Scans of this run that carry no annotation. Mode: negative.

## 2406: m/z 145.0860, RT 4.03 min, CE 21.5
m/z (Th)     intensity
=========================
115.9194     100
100.9322     85
116.9194     13
99.9244      8
101.9323     8
116.9274     5

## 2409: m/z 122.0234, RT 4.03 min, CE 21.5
m/z (Th)     intensity
=========================
122.0233     100
94.0282      31
95.0128      11
61.9757      8

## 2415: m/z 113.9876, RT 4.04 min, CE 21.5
m/z (Th)     intensity
=========================
68.9942      100
97.9298      91
69.9976      79
113.9875     12
65.8815      5

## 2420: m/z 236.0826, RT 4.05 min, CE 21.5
m/z (Th)     intensity
=========================
103.9187     100
176.0244     95
178.0398     83
174.0090     34
190.9279     31
199.8504     28
145.9298     25
236.0831     24
155.0143     23
79.8872      18

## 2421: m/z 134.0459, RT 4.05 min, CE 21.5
m/z (Th)     intensity
=========================
116.9195     100
134.0460     27
117.9173     15
101.9324     6
115.9193     4

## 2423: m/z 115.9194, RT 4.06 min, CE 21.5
m/z (Th)     intensity
=========================
115.9193     100
99.9243      11

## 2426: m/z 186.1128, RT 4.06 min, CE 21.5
m/z (Th)     intensity
=========================
186.1127     100
125.0957     59
158.8922     6
142.8976     4

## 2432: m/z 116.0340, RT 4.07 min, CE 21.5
m/z (Th)     intensity
=========================
99.9243      100
100.9246     5

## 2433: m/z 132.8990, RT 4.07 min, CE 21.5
m/z (Th)     intensity
=========================
115.9194     100
100.9322     9
116.9199     4

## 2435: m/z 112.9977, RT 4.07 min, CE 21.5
m/z (Th)     intensity
=========================
68.9942      100

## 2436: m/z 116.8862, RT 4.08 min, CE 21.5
m/z (Th)     intensity
=========================
99.9243      100
100.9244     20
116.8841     6

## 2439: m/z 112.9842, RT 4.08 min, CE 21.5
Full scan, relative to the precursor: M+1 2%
m/z (Th)     intensity
=========================
68.9943      100
112.9842     10

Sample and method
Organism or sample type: Solanum lycopersicum
MS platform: Thermo Q Exactive Plus Orbitrap
Extract: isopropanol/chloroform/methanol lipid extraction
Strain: Moneymaker
Material: roots
Treatment: hypoxia (48 h waterlogging)
Method: C30 reversed phase, negative mode
Title: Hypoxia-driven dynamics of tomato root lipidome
